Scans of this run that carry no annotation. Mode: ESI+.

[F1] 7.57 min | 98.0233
BEGIN PEAKS
55.9347 / 3.2
56.9425 / 22.7
56.9650 / 100.0
70.0652 / 5.3
72.9371 / 32.7
87.0040 / 20.7
90.9477 / 17.6
96.0093 / 3.8
END PEAKS

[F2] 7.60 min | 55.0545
BEGIN PEAKS
51.0232 / 2.4
53.0025 / 18.9
53.0389 / 36.4
55.0545 / 100.0
END PEAKS

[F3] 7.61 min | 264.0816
BEGIN PEAKS
98.0021 / 0.9
134.0188 / 26.4
152.0286 / 1.7
162.0137 / 2.3
190.0086 / 4.1
191.8635 / 0.9
192.0607 / 1.0
216.0606 / 8.6
246.0708 / 23.4
246.0961 / 1.0
264.0814 / 100.0
END PEAKS

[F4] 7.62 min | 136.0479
BEGIN PEAKS
55.9347 / 5.5
76.9329 / 4.6
91.0541 / 100.0
117.9593 / 5.0
119.0488 / 4.4
136.0485 / 18.3
END PEAKS

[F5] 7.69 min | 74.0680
BEGIN PEAKS
50.3749 / 3.1
51.5112 / 4.0
56.0497 / 15.4
56.0578 / 100.0
57.0337 / 6.6
59.5213 / 9.2
60.0217 / 3.8
65.7214 / 3.3
67.8876 / 3.9
68.5263 / 6.8
69.0273 / 4.1
71.0292 / 5.0
74.0680 / 27.7
END PEAKS

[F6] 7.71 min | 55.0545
BEGIN PEAKS
51.0233 / 1.3
53.0025 / 18.2
53.0389 / 35.3
55.0545 / 100.0
END PEAKS

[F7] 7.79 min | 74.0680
BEGIN PEAKS
51.7525 / 3.0
56.0497 / 16.0
56.0578 / 100.0
57.0337 / 10.2
57.0449 / 4.1
59.5213 / 14.9
68.5264 / 7.5
71.0291 / 6.6
74.0679 / 20.5
END PEAKS

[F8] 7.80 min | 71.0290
BEGIN PEAKS
50.5161 / 7.7
53.0025 / 14.9
53.0389 / 16.8
53.7182 / 5.9
55.9346 / 9.0
56.9649 / 12.2
57.3176 / 6.0
58.9980 / 14.0
59.5213 / 100.0
60.0217 / 8.0
61.7848 / 5.6
68.5264 / 68.6
71.0290 / 68.3
END PEAKS

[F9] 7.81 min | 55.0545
BEGIN PEAKS
51.0231 / 1.5
53.0025 / 20.0
53.0389 / 38.7
55.0545 / 100.0
END PEAKS

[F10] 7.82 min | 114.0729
BEGIN PEAKS
72.0807 / 3.9
72.9370 / 100.0
73.0467 / 5.6
86.0711 / 7.1
90.9476 / 63.2
91.0572 / 24.6
108.9581 / 16.5
END PEAKS

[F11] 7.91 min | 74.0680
BEGIN PEAKS
55.3958 / 3.3
56.0497 / 13.9
56.0578 / 100.0
57.0338 / 5.1
57.0448 / 3.7
59.5213 / 15.3
60.5200 / 4.3
65.3709 / 3.2
68.5262 / 7.0
71.0290 / 9.6
74.0679 / 24.2
END PEAKS

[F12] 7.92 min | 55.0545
BEGIN PEAKS
51.0233 / 1.8
53.0024 / 18.5
53.0137 / 2.5
53.0389 / 39.4
55.0545 / 100.0
END PEAKS

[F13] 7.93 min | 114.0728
BEGIN PEAKS
72.0807 / 4.0
72.9370 / 100.0
73.0467 / 7.3
86.0711 / 9.1
90.9475 / 66.2
91.0572 / 27.5
108.9581 / 16.0
END PEAKS

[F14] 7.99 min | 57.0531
BEGIN PEAKS
53.0025 / 2.5
53.9977 / 0.6
57.0531 / 100.0
END PEAKS

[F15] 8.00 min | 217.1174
BEGIN PEAKS
95.0855 / 6.4
112.0758 / 16.1
129.0694 / 5.5
130.0861 / 7.5
138.0908 / 11.7
156.1016 / 32.5
181.0968 / 100.0
199.1074 / 94.8
217.1201 / 94.5
END PEAKS

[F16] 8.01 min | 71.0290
BEGIN PEAKS
53.0025 / 8.4
53.0389 / 10.4
56.9650 / 7.2
57.3503 / 5.5
58.1095 / 5.1
58.9981 / 13.6
59.5213 / 100.0
59.9913 / 5.5
60.0217 / 11.2
66.9429 / 6.7
67.5571 / 6.9
68.5264 / 51.6
71.0290 / 45.1
END PEAKS

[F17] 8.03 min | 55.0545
BEGIN PEAKS
51.0232 / 1.6
53.0025 / 17.2
53.0389 / 34.3
55.0545 / 100.0
END PEAKS

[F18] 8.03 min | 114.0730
BEGIN PEAKS
72.0808 / 3.8
72.9371 / 100.0
73.0467 / 7.3
86.0711 / 7.6
90.9475 / 66.1
91.0572 / 32.6
108.9581 / 16.8
END PEAKS

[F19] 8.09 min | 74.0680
BEGIN PEAKS
56.0497 / 17.0
56.0578 / 100.0
57.0338 / 12.5
57.0449 / 5.1
58.9980 / 4.2
59.5214 / 14.2
60.5200 / 6.0
61.8114 / 3.2
62.9898 / 3.3
68.5265 / 9.9
69.5252 / 4.8
71.0291 / 9.0
72.0845 / 3.7
74.0680 / 24.7
END PEAKS

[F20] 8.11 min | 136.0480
BEGIN PEAKS
55.9346 / 31.6
72.9369 / 9.0
76.9329 / 19.6
90.9474 / 9.7
91.0541 / 100.0
92.0782 / 10.3
94.9437 / 10.2
103.9079 / 8.7
107.9498 / 9.7
108.0887 / 18.1
117.9591 / 15.7
136.0482 / 45.7
END PEAKS

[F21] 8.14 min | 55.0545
BEGIN PEAKS
51.0233 / 1.5
53.0025 / 17.1
53.0389 / 38.4
55.0545 / 100.0
END PEAKS

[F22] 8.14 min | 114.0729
BEGIN PEAKS
72.0807 / 3.8
72.9370 / 100.0
73.0467 / 9.3
86.0712 / 8.7
90.9475 / 64.6
91.0572 / 31.7
108.9581 / 15.4
END PEAKS

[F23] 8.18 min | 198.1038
BEGIN PEAKS
125.0884 / 6.6
153.1107 / 19.0
154.0866 / 100.0
155.0900 / 15.7
180.0933 / 5.9
198.1039 / 70.1
END PEAKS

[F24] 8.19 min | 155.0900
BEGIN PEAKS
72.9370 / 4.6
90.9475 / 3.3
98.0775 / 3.4
113.9635 / 10.3
126.0918 / 100.0
131.9740 / 6.7
155.0899 / 66.1
END PEAKS

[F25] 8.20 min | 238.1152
BEGIN PEAKS
98.0122 / 27.4
136.0080 / 1.0
192.0909 / 15.2
221.0890 / 23.4
238.1156 / 100.0
END PEAKS

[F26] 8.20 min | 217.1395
BEGIN PEAKS
126.0914 / 4.1
154.1147 / 4.6
155.0900 / 43.8
155.1103 / 4.3
155.1207 / 6.0
156.0849 / 18.7
156.0986 / 17.2
170.1200 / 3.9
170.1328 / 3.4
199.1072 / 100.0
200.1127 / 91.0
END PEAKS

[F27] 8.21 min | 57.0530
BEGIN PEAKS
53.0025 / 2.6
57.0531 / 100.0
END PEAKS

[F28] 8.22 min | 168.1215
BEGIN PEAKS
126.9554 / 1.0
138.0920 / 3.7
139.0951 / 11.7
139.9823 / 0.9
140.1074 / 31.4
141.1107 / 3.1
151.0953 / 3.0
168.1216 / 100.0
END PEAKS

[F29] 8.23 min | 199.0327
BEGIN PEAKS
126.0917 / 8.7
154.1141 / 18.0
155.0899 / 100.0
181.0967 / 5.2
END PEAKS

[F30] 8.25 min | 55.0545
BEGIN PEAKS
51.0232 / 1.3
53.0025 / 14.7
53.0389 / 42.4
55.0545 / 100.0
END PEAKS

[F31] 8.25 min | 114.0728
BEGIN PEAKS
72.0808 / 3.7
72.9371 / 100.0
73.0467 / 8.3
86.0712 / 9.9
90.9476 / 62.3
91.0572 / 35.0
108.9582 / 15.4
END PEAKS

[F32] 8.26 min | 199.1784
BEGIN PEAKS
126.0918 / 8.5
154.1141 / 17.8
155.0900 / 100.0
181.0968 / 5.8
END PEAKS

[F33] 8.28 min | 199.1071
BEGIN PEAKS
126.0918 / 8.6
154.1141 / 17.3
155.0900 / 100.0
181.0968 / 6.0
199.1072 / 65.8
END PEAKS

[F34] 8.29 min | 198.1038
BEGIN PEAKS
125.0885 / 6.3
153.1108 / 18.7
154.0867 / 100.0
155.0900 / 14.5
180.0931 / 5.6
198.1040 / 70.2
END PEAKS

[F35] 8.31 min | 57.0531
BEGIN PEAKS
53.0025 / 2.1
55.0544 / 0.6
57.0531 / 100.0
END PEAKS

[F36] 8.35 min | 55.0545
BEGIN PEAKS
51.0233 / 1.8
53.0025 / 19.1
53.0389 / 38.4
55.0545 / 100.0
END PEAKS

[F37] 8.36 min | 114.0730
BEGIN PEAKS
72.0806 / 3.9
72.9371 / 100.0
73.0467 / 10.1
86.0711 / 10.2
90.9476 / 68.8
91.0572 / 40.9
108.9581 / 16.9
END PEAKS

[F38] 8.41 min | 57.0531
BEGIN PEAKS
53.0025 / 3.6
53.9977 / 1.1
57.0531 / 100.0
END PEAKS

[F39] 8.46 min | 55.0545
BEGIN PEAKS
51.0231 / 1.7
53.0025 / 16.7
53.0389 / 40.0
55.0545 / 100.0
END PEAKS

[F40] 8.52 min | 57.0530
BEGIN PEAKS
53.0025 / 2.7
55.0543 / 0.6
57.0530 / 100.0
END PEAKS

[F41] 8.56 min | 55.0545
BEGIN PEAKS
51.0233 / 2.0
53.0025 / 19.1
53.0389 / 37.0
55.0545 / 100.0
END PEAKS

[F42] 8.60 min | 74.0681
BEGIN PEAKS
54.0421 / 5.6
56.0497 / 15.5
56.0579 / 100.0
57.0337 / 5.3
59.5213 / 19.6
60.0217 / 4.3
60.5200 / 9.1
68.5265 / 8.4
71.0291 / 11.2
74.0681 / 21.2
END PEAKS

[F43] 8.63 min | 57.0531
BEGIN PEAKS
53.0024 / 2.1
57.0531 / 100.0
END PEAKS

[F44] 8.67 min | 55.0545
BEGIN PEAKS
53.0025 / 17.6
53.0389 / 37.0
55.0545 / 100.0
END PEAKS

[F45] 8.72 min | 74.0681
BEGIN PEAKS
54.0422 / 4.5
56.0497 / 16.7
56.0578 / 100.0
57.0337 / 8.6
59.5213 / 18.4
60.5200 / 8.5
61.7732 / 4.2
62.7639 / 4.2
68.5265 / 7.4
69.5253 / 5.7
71.0291 / 18.4
72.0276 / 4.1
72.4592 / 3.8
74.0680 / 26.0
END PEAKS

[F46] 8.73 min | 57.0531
BEGIN PEAKS
53.0025 / 2.5
57.0531 / 100.0
END PEAKS

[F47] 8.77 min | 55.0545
BEGIN PEAKS
53.0025 / 18.2
53.0389 / 37.3
55.0545 / 100.0
END PEAKS

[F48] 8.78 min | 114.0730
BEGIN PEAKS
71.0290 / 5.1
72.0808 / 4.9
72.9370 / 100.0
73.0467 / 14.6
86.0711 / 10.8
90.9475 / 64.3
91.0572 / 53.5
104.0817 / 3.7
108.9581 / 15.1
END PEAKS

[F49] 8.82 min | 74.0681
BEGIN PEAKS
53.4248 / 4.0
56.0499 / 23.9
56.0578 / 100.0
57.0337 / 13.6
57.0451 / 6.4
59.5213 / 20.9
66.2460 / 4.1
68.5264 / 9.0
71.0291 / 21.5
71.5298 / 6.8
72.0280 / 5.0
74.0679 / 27.9
END PEAKS

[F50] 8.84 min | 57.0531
BEGIN PEAKS
53.0026 / 2.2
57.0531 / 100.0
END PEAKS

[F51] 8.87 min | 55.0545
BEGIN PEAKS
51.0233 / 1.7
53.0025 / 22.2
53.0389 / 38.1
55.0545 / 100.0
END PEAKS

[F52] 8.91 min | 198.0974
BEGIN PEAKS
70.0652 / 0.6
72.0807 / 1.6
73.0839 / 0.8
112.0776 / 0.6
140.0727 / 12.2
170.1369 / 1.1
198.0974 / 100.0
END PEAKS

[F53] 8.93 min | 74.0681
BEGIN PEAKS
54.0423 / 4.4
56.0497 / 21.4
56.0578 / 100.0
57.0337 / 6.3
57.0449 / 6.1
57.0700 / 7.2
59.5213 / 23.9
60.5202 / 7.3
63.6352 / 4.2
68.5264 / 15.2
69.5251 / 5.1
71.0290 / 19.7
71.5297 / 5.4
74.0679 / 31.5
END PEAKS

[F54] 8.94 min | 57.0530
BEGIN PEAKS
53.0025 / 2.3
55.0545 / 0.5
57.0531 / 100.0
END PEAKS

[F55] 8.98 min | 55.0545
BEGIN PEAKS
51.0232 / 1.7
53.0025 / 16.7
53.0389 / 36.7
55.0545 / 100.0
END PEAKS

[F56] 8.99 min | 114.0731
BEGIN PEAKS
72.0807 / 4.7
72.9371 / 100.0
73.0467 / 14.4
86.0712 / 13.3
90.9476 / 64.9
91.0573 / 62.6
104.0817 / 3.8
108.9581 / 15.4
END PEAKS

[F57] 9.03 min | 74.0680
BEGIN PEAKS
54.0423 / 4.2
56.0498 / 19.0
56.0578 / 100.0
57.0336 / 9.0
57.0448 / 7.1
59.5212 / 24.1
60.0219 / 7.2
64.5020 / 4.5
68.5265 / 18.7
71.0290 / 10.3
74.0681 / 23.1
END PEAKS

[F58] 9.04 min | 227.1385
BEGIN PEAKS
70.0652 / 10.7
84.0443 / 6.3
86.0596 / 8.3
86.0963 / 98.9
114.0547 / 15.6
114.0917 / 5.4
116.0705 / 14.5
182.1540 / 5.9
199.1803 / 5.1
209.2245 / 5.1
227.1415 / 100.0
END PEAKS

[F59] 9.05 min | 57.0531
BEGIN PEAKS
53.0025 / 1.8
57.0531 / 100.0
END PEAKS

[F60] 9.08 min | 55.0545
BEGIN PEAKS
51.0233 / 1.4
53.0025 / 18.4
53.0389 / 41.1
55.0545 / 100.0
END PEAKS

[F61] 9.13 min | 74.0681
BEGIN PEAKS
56.0498 / 19.7
56.0578 / 100.0
57.0337 / 13.9
59.5213 / 21.7
60.0216 / 8.4
60.5200 / 7.1
67.6177 / 4.2
68.5265 / 13.3
69.0275 / 4.1
69.0627 / 4.1
69.5253 / 5.3
71.0292 / 20.5
72.0278 / 4.2
74.0680 / 21.7
END PEAKS

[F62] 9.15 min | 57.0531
BEGIN PEAKS
53.0025 / 2.2
57.0531 / 100.0
END PEAKS

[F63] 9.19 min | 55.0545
BEGIN PEAKS
51.0232 / 2.1
53.0025 / 21.0
53.0389 / 42.2
55.0545 / 100.0
END PEAKS

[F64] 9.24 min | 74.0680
BEGIN PEAKS
54.0422 / 4.0
56.0497 / 16.5
56.0579 / 100.0
57.0337 / 14.0
57.0449 / 5.6
59.5213 / 19.9
60.0217 / 5.6
60.5199 / 5.4
68.5265 / 14.2
69.5251 / 4.9
71.0291 / 15.4
71.8830 / 4.3
72.0279 / 5.9
74.0679 / 23.7
END PEAKS

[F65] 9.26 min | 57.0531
BEGIN PEAKS
53.0025 / 1.7
57.0531 / 100.0
END PEAKS

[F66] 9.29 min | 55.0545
BEGIN PEAKS
51.0231 / 1.4
53.0025 / 17.3
53.0389 / 36.1
55.0545 / 100.0
END PEAKS

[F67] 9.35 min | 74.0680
BEGIN PEAKS
56.0498 / 19.3
56.0579 / 100.0
57.0337 / 5.2
59.5214 / 15.0
60.0218 / 7.6
60.5200 / 6.0
66.2245 / 4.3
68.5264 / 10.3
69.0268 / 6.1
69.5250 / 6.3
71.0291 / 11.7
72.0281 / 5.0
74.0679 / 23.5
END PEAKS

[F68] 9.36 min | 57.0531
BEGIN PEAKS
53.0026 / 1.9
57.0531 / 100.0
END PEAKS

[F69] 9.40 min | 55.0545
BEGIN PEAKS
51.0233 / 1.2
53.0025 / 18.4
53.0389 / 37.5
55.0545 / 100.0
END PEAKS

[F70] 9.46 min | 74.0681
BEGIN PEAKS
56.0497 / 19.9
56.0578 / 100.0
57.0338 / 5.9
57.0451 / 6.4
59.5213 / 23.3
60.0217 / 7.3
60.6896 / 5.0
68.5265 / 14.5
69.0268 / 5.9
71.0290 / 10.3
72.0279 / 5.9
74.0682 / 19.4
END PEAKS

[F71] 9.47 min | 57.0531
BEGIN PEAKS
53.0025 / 1.8
57.0531 / 100.0
END PEAKS

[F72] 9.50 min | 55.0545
BEGIN PEAKS
53.0025 / 18.8
53.0389 / 36.0
55.0545 / 100.0
END PEAKS

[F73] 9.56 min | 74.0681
BEGIN PEAKS
56.0498 / 26.0
56.0579 / 100.0
57.0338 / 14.9
59.5213 / 30.3
60.5200 / 6.1
68.5264 / 14.0
69.0268 / 7.3
69.5252 / 7.8
71.0290 / 18.6
74.0681 / 20.8
END PEAKS

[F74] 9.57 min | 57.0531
BEGIN PEAKS
53.0025 / 1.9
57.0531 / 100.0
END PEAKS

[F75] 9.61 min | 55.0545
BEGIN PEAKS
51.0233 / 1.7
53.0025 / 18.2
53.0389 / 37.3
55.0545 / 100.0
END PEAKS

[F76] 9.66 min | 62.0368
BEGIN PEAKS
56.8297 / 2.8
58.9981 / 2.5
59.5213 / 8.7
62.0369 / 100.0
END PEAKS

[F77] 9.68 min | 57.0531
BEGIN PEAKS
53.0025 / 1.4
57.0531 / 100.0
END PEAKS

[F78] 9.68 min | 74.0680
BEGIN PEAKS
52.0966 / 3.9
53.5483 / 4.1
54.0421 / 7.0
56.0497 / 20.4
56.0579 / 100.0
57.0337 / 12.3
59.5212 / 23.2
60.0216 / 5.6
64.0801 / 4.2
68.5264 / 12.8
70.4682 / 4.3
71.0290 / 14.9
72.0277 / 4.8
74.0680 / 16.0
END PEAKS

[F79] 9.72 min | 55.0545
BEGIN PEAKS
51.0230 / 1.3
53.0025 / 19.4
53.0389 / 37.4
55.0545 / 100.0
END PEAKS

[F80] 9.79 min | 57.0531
BEGIN PEAKS
53.0025 / 2.0
57.0531 / 100.0
END PEAKS

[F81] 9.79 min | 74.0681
BEGIN PEAKS
50.9794 / 4.3
56.0497 / 20.7
56.0579 / 100.0
57.0337 / 8.4
57.0448 / 4.5
59.5212 / 22.7
60.0217 / 9.0
60.5203 / 8.0
64.0066 / 4.2
67.1629 / 4.1
68.5264 / 10.7
70.1814 / 4.0
71.0290 / 12.7
74.0681 / 20.3
END PEAKS

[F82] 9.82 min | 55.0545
BEGIN PEAKS
51.0232 / 1.1
53.0025 / 17.7
53.0389 / 37.3
55.0545 / 100.0
END PEAKS

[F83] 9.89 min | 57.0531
BEGIN PEAKS
53.0024 / 1.7
57.0531 / 100.0
END PEAKS

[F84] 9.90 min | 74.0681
BEGIN PEAKS
54.0422 / 5.9
56.0498 / 22.3
56.0579 / 100.0
57.0337 / 9.9
57.0450 / 7.8
59.5212 / 29.1
60.0217 / 8.3
60.9440 / 4.6
68.5265 / 14.9
71.0292 / 15.3
71.5299 / 5.1
74.0680 / 24.5
END PEAKS

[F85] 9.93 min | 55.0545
BEGIN PEAKS
51.0233 / 2.0
53.0025 / 19.2
53.0389 / 38.5
55.0545 / 100.0
END PEAKS

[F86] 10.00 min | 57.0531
BEGIN PEAKS
53.0026 / 1.6
57.0531 / 100.0
END PEAKS

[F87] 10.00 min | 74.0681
BEGIN PEAKS
52.5254 / 5.4
53.0217 / 4.6
54.0422 / 6.6
56.0497 / 18.7
56.0579 / 100.0
57.0337 / 13.7
57.0450 / 8.0
58.1310 / 5.2
58.9978 / 5.0
59.5212 / 30.0
68.5265 / 21.9
69.0267 / 7.2
71.0291 / 15.8
74.0680 / 25.9
END PEAKS

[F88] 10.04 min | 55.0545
BEGIN PEAKS
51.0233 / 1.6
53.0025 / 20.8
53.0389 / 39.5
55.0545 / 100.0
END PEAKS

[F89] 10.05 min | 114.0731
BEGIN PEAKS
71.0290 / 3.9
72.0808 / 4.4
72.9371 / 67.9
73.0467 / 23.8
86.0711 / 14.6
90.9476 / 42.8
91.0573 / 100.0
104.0815 / 3.3
108.9582 / 13.3
END PEAKS

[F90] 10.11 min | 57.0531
BEGIN PEAKS
53.0024 / 1.4
57.0531 / 100.0
END PEAKS

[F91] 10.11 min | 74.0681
BEGIN PEAKS
56.0497 / 18.5
56.0578 / 100.0
57.0336 / 10.4
58.9981 / 7.2
59.5213 / 29.4
60.0217 / 8.5
60.5198 / 6.7
61.8275 / 5.0
63.9307 / 5.7
68.5264 / 19.9
69.5253 / 9.3
71.0291 / 19.9
74.0681 / 25.3
END PEAKS

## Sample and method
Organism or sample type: Homo sapiens
Material: breast milk
Method: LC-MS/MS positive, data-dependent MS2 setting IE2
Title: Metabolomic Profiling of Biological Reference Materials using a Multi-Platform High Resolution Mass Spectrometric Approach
